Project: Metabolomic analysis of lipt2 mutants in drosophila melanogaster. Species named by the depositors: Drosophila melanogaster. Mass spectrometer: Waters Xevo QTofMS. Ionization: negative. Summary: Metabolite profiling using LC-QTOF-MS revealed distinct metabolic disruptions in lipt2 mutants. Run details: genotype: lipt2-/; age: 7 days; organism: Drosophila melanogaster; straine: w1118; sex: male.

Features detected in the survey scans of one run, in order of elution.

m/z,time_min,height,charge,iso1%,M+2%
136.889,4.00,4.1e0,-,-,-
134.895,4.01,2.3e1,-,-,-
134.944,4.01,1.3e1,-,-,-
118.970,4.01,8.1e0,-,-,-
282.079,4.02,2.0e1,-,-,-
240.964,4.02,1.0e1,-,-,-
328.905,4.02,5.1e0,-,-,-
258.064,4.03,1.6e1,-,-,-
242.965,4.03,3.0e0,-,-,-
219.044,4.04,2.0e1,-,-,-
202.097,4.04,1.7e1,-,-,-
168.838,4.04,1.5e1,-,-,-
174.832,4.04,1.2e1,-,-,-
116.925,4.04,5.5e0,-,-,-
120.929,4.04,5.1e0,-,-,-
181.074,4.06,1.3e1,-,-,-
112.985,4.06,1.0e1,-,-,-
218.006,4.06,8.1e0,-,-,-
248.034,4.07,2.0e1,-,-,-
136.893,4.08,7.1e0,-,-,-
143.973,4.08,3.0e0,-,-,-
202.988,4.09,1.9e1,-,-,-
96.971,4.09,1.2e1,-,-,-
160.929,4.09,7.1e0,-,-,-
197.029,4.11,1.1e1,-,-,-
126.015,4.15,7.1e0,-,-,-
112.899,4.16,9.1e0,-,-,-
94.927,4.17,9.1e0,-,-,-
60.021,4.17,9.1e0,-,-,-
157.996,4.18,1.5e1,-,-,-
170.833,4.18,1.4e1,-,-,-
142.020,4.18,1.1e1,-,-,-
87.008,4.20,1.1e1,-,-,-
172.831,4.21,1.4e1,-,-,-
219.048,4.21,1.3e1,-,-,-
260.751,4.21,2.0e0,-,-,-
74.941,4.22,1.9e1,-,-,-
158.861,4.22,2.0e0,-,-,-
110.901,4.23,2.6e1,-,-,-
154.905,4.23,3.0e0,-,-,-
153.867,4.23,2.0e0,-,-,-
197.806,4.25,1.3e1,-,-,-
199.801,4.25,7.1e0,-,-,-
78.959,4.25,2.0e0,-,-,-
94.930,4.27,1.0e1,-,-,-
174.107,4.28,9.1e0,-,-,-
114.056,4.28,5.1e0,-,-,-
185.997,4.29,6.1e0,-,-,-
210.028,4.29,6.1e0,-,-,-
204.943,4.29,2.0e0,-,-,-
204.093,4.30,8.3e0,-,-,-
157.993,4.31,2.1e1,-,-,-
118.928,4.31,2.0e1,-,-,-
134.943,4.31,1.6e1,-,-,-
136.895,4.31,5.1e0,-,-,-
128.960,4.32,1.8e1,-,-,-
92.930,4.32,1.5e1,-,-,-
257.105,4.32,5.1e0,-,-,-
276.029,4.32,4.0e0,-,-,-
249.059,4.34,2.8e1,-,-,-
94.923,4.34,9.1e0,-,-,-
96.971,4.34,6.1e0,-,-,-
104.953,4.34,4.1e0,-,-,-
134.898,4.35,1.3e1,-,-,-
183.035,4.35,1.1e1,-,-,-
120.931,4.35,8.1e0,-,-,-
114.063,4.35,4.3e0,-,-,-
61.989,4.35,3.0e0,-,-,-
240.785,4.35,3.0e0,-,-,-
204.943,4.35,2.0e0,-,-,-
89.024,4.36,1.3e1,-,-,-
74.940,4.36,1.2e1,-,-,-
195.810,4.36,1.0e1,-,-,-
125.043,4.37,4.1e0,-,-,-
101.020,4.37,4.1e0,-,-,-
130.050,4.38,1.9e1,-,-,-
103.038,4.38,6.1e0,-,-,-
102.958,4.39,1.0e1,-,-,-
74.942,4.39,1.0e1,-,-,-
181.070,4.39,1.0e1,-,-,-
120.926,4.41,8.1e0,-,-,-
88.041,4.41,3.0e0,-,-,-
341.113,4.41,3.0e0,-,-,-
96.975,4.43,9.1e0,-,-,-
116.926,4.43,6.1e0,-,-,-
144.973,4.44,9.1e0,-,-,-
134.941,4.46,1.5e1,-,-,-
96.968,4.46,9.1e0,-,-,-
159.381,4.46,3.0e0,-,-,-
336.967,4.48,6.1e0,-,-,-
239.001,4.49,8.1e0,-,-,-
60.021,4.49,7.1e0,-,-,-
202.992,4.50,1.8e1,-,-,-
200.099,4.51,2.3e1,-,-,-
197.808,4.51,1.6e1,-,-,-
157.995,4.52,2.0e1,-,-,-
105.019,4.52,4.1e0,-,-,-
320.998,4.53,3.7e0,-,-,-
201.096,4.53,3.0e0,-,-,-
118.972,4.55,7.4e0,-,-,-
